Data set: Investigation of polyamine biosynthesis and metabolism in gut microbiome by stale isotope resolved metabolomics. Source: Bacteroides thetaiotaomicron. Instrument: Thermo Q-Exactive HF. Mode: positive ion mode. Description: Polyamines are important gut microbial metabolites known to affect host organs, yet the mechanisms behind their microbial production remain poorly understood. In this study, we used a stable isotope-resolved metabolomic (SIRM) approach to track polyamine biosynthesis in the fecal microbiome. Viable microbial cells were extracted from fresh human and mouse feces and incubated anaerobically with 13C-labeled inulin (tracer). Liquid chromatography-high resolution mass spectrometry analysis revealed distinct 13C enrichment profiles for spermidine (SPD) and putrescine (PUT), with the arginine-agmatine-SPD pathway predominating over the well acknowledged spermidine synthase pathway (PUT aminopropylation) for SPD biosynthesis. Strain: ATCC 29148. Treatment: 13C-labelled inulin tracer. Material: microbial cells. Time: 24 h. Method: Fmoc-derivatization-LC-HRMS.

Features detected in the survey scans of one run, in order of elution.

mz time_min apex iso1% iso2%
172.0064 3.66 2.1e6 7 5
118.0866 3.66 1.6e6 - -
231.1127 3.66 1.1e6 - -
244.1082 3.66 1.1e6 16 -
328.1448 3.66 7.9e5 15 -
277.1184 3.67 1.8e6 14 -
88.0237 3.67 8.5e5 - -
183.0785 3.67 8.2e5 20 -
255.0016 3.67 7.7e5 - -
229.0644 3.72 8.6e5 - -
88.0237 3.72 8.2e5 - -
82.5377 3.75 2.3e6 - -
88.0237 3.77 8.4e5 - -
84.9603 3.78 2.4e6 - -
229.1008 3.79 4.0e6 - -
181.0972 3.79 1.9e6 12 -
148.0186 3.80 4.0e6 - -
286.1343 3.82 1.7e6 12 -
106.9923 3.84 1.1e6 - -
82.5377 3.86 2.1e6 - -
116.0345 3.88 9.9e5 - -
132.1021 3.90 8.8e5 - -
88.0237 3.94 8.9e5 - -
262.0976 3.94 8.5e5 - -
84.9603 3.97 2.1e6 - -
207.9854 3.98 1.1e6 - -
360.1919 3.98 8.0e5 27 -
98.5125 4.00 1.6e6 - -
90.5264 4.02 7.7e6 - -
99.5316 4.02 6.8e6 - -
143.9969 4.03 1.3e6 - -
88.0237 4.03 8.1e5 - -
136.0758 4.03 7.6e5 - -
82.5377 4.04 2.1e6 - -
320.1186 4.04 9.1e5 14 -
258.1238 4.05 2.8e6 17 -
313.3972 4.05 1.9e6 - -
118.0866 4.05 1.5e6 - -
320.9510 4.06 2.0e6 - -
313.5979 4.06 1.6e6 - -
277.1548 4.06 1.5e6 - -
391.7455 4.07 1.1e6 - -
391.4947 4.07 1.1e6 - -
320.7002 4.08 3.1e6 33 -
88.0237 4.08 9.1e5 - -
313.7985 4.11 9.3e5 - -
308.6959 4.11 8.3e5 - -
376.2233 4.12 1.0e6 22 -
261.1235 4.13 5.2e6 15 -
176.0136 4.13 3.5e6 - -
332.8716 4.14 2.6e6 63 -
84.9603 4.18 2.2e6 - -
334.1780 4.19 4.5e6 17 32
99.5316 4.21 6.8e6 - -
88.0237 4.22 9.3e5 - -
713.4217 4.25 7.7e5 - -
357.2145 4.26 4.3e6 11 -
357.7162 4.29 1.5e6 30 -
89.0603 4.29 9.3e5 - -
106.9924 4.30 1.4e6 - -
199.1443 4.31 1.1e6 - -
356.9616 4.32 7.7e5 - -
120.0811 4.33 2.6e6 - -
166.0864 4.33 1.9e6 - -
356.7107 4.35 1.0e6 - -
312.1499 4.36 6.4e6 - -
317.1290 4.36 1.4e6 - -
209.0923 4.36 9.0e5 - -
175.0812 4.38 3.0e6 - -
184.0865 4.38 2.0e6 21 -
336.1231 4.38 1.2e6 - -
81.5212 4.40 8.9e5 - -
313.1535 4.41 9.8e5 - -
481.2606 4.41 7.4e5 - -
465.2136 4.42 9.5e5 31 -
231.1169 4.42 7.9e5 21 -
309.1818 4.43 1.4e6 - -
88.0237 4.45 8.8e5 - -
174.1126 4.45 7.6e5 - -
376.2233 4.48 3.1e6 - -
380.8858 4.49 8.9e5 76 -
113.9640 4.51 1.2e6 - -
88.0237 4.52 1.0e6 - -
82.5377 4.56 2.6e6 - -
102.0343 4.56 1.8e6 - -
111.0395 4.56 1.8e6 - -
98.5125 4.56 1.7e6 - -
144.0430 4.56 1.3e6 - -
190.9794 4.56 1.1e6 - -
94.0456 4.56 1.0e6 - -
79.0185 4.57 1.9e6 - -
261.1492 4.57 1.1e6 27 -
186.5891 4.58 2.0e6 29 -
171.0346 4.58 1.5e6 - -
88.0237 4.58 8.2e5 - -
265.0973 4.59 2.4e6 23 -
158.1177 4.59 1.3e6 - -
204.1232 4.64 2.8e6 - -
368.2335 4.64 2.2e6 23 -
312.1652 4.64 9.3e5 - -
